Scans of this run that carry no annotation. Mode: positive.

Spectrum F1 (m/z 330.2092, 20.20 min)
productMz = { 321.388, 313.345, 312.291, 300.982, 286.234, 285.313, 274.214, 271.098, 270.273, 267.260, 260.159, 256.253, 255.052, 254.079, 253.106, 252.053, 247.111, 244.951, 238.203, 237.200, 220.208, 203.134, 175.958, 174.993, 149.170, 141.169, 84.043, 71.083 };
I = { 92, 685, 1000, 58, 118, 79, 121, 132, 809, 81, 51, 147, 152, 135, 363, 73, 83, 69, 247, 64, 59, 90, 64, 56, 55, 52, 85, 95 };

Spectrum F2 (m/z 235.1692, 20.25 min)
productMz = { 224.976, 218.267, 217.099, 208.011, 207.114, 193.001, 191.104, 190.182, 180.078, 179.085, 175.119, 165.141, 163.103, 161.161, 153.024, 151.017, 137.003, 135.175, 125.081, 123.908, 123.084, 121.122, 113.102, 97.087, 95.005, 85.074, 83.060, 69.031 };
I = { 31, 53, 1000, 38, 106, 584, 28, 23, 114, 656, 83, 475, 192, 70, 41, 388, 252, 89, 170, 35, 232, 73, 275, 49, 218, 33, 21, 55 };

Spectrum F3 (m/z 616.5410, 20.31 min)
productMz = { 607.863, 601.623, 599.617, 598.697, 581.419, 573.466, 558.464, 532.480, 531.476, 505.559, 504.505, 503.508, 502.505, 477.564, 475.451, 462.534, 461.660, 460.679, 141.175, 140.106 };
I = { 26, 61, 207, 65, 37, 28, 25, 32, 52, 49, 1000, 595, 65, 198, 78, 68, 73, 27, 32, 34 };

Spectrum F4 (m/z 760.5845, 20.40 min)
productMz = { 743.611, 742.768, 731.831, 716.450, 706.070, 683.380, 633.852, 606.637, 605.596, 596.970, 575.671, 547.401, 505.242, 504.428, 503.060, 450.361, 448.295, 431.216, 430.273, 429.165, 379.202, 340.994, 299.010, 284.099, 282.970, 282.079, 281.078, 184.014 };
I = { 174, 49, 32, 42, 56, 31, 29, 51, 27, 30, 61, 51, 167, 92, 48, 27, 30, 67, 98, 43, 28, 33, 29, 38, 41, 69, 109, 1000 };

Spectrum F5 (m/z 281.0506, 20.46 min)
productMz = { 264.243, 263.232, 246.296, 245.293, 239.266, 237.263, 235.276, 225.213, 223.228, 205.190, 197.186, 193.226, 189.212, 184.128, 183.169, 179.147, 165.120, 163.111, 155.158, 149.147, 147.004, 143.160, 139.082, 137.134, 125.125, 123.073, 113.076, 99.069 };
I = { 699, 1000, 243, 316, 54, 24, 102, 30, 37, 50, 30, 26, 51, 32, 32, 47, 62, 23, 33, 48, 27, 22, 31, 77, 31, 50, 22, 24 };

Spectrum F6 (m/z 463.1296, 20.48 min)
productMz = { 454.696, 446.166, 445.388, 444.386, 433.384, 431.502, 427.389, 420.206, 419.159, 418.453, 407.276, 405.407, 403.425, 400.359, 389.278, 375.440, 373.404, 365.179, 361.339, 349.431, 340.234, 307.316, 305.671, 295.937, 281.200, 259.172, 255.259, 193.115 };
I = { 72, 422, 1000, 187, 74, 45, 144, 339, 50, 168, 61, 168, 256, 41, 62, 52, 64, 41, 52, 43, 42, 52, 86, 59, 76, 42, 260, 114 };

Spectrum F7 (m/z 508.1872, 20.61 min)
productMz = { 367.283, 308.296, 265.252, 171.137, 155.010, 95.085 };
I = { 1000, 20, 26, 48, 119, 20 };

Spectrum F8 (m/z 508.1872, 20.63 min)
productMz = { 490.401, 463.029, 445.178, 421.228, 410.325, 371.147, 367.288, 297.048 };
I = { 51, 134, 79, 196, 21, 50, 1000, 27 };

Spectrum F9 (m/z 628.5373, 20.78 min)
productMz = { 628.538, 583.516, 473.384, 460.412 };
I = { 242, 1000, 20, 284 };

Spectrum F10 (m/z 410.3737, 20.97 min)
productMz = { 394.296, 393.340, 392.280, 369.147, 365.303, 353.251, 352.280, 350.297, 347.160, 327.257, 325.177, 253.242, 221.259, 148.136 };
I = { 31, 231, 443, 583, 71, 20, 242, 1000, 23, 26, 30, 20, 20, 32 };

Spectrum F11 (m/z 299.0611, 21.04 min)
productMz = { 229.157, 221.267, 215.144, 178.159, 171.906, 109.100, 107.012 };
I = { 779, 565, 832, 590, 560, 1000, 812 };

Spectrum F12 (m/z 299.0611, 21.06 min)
productMz = { 283.093, 282.256, 281.294, 271.262, 267.191, 263.290, 261.201, 257.116, 253.271, 246.254, 243.184, 240.222, 239.253, 235.211, 221.181, 215.130, 213.073, 211.097, 197.026, 193.057, 187.204, 163.184, 145.026, 135.937, 126.928, 123.119, 99.131, 69.103 };
I = { 431, 135, 1000, 181, 163, 87, 26, 38, 262, 49, 134, 57, 192, 65, 45, 58, 36, 50, 26, 34, 43, 57, 38, 27, 59, 47, 30, 30 };

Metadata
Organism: Homo sapiens
Mass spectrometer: LTQ Orbitrap Velos
Study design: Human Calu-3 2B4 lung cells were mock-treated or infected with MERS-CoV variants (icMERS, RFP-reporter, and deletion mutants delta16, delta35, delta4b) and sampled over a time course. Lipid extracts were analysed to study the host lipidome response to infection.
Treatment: icMERS-CoV infection
Time: 0 hours
Material: Calu-3 2B4 cells
Method: lipidomics, positive mode
Data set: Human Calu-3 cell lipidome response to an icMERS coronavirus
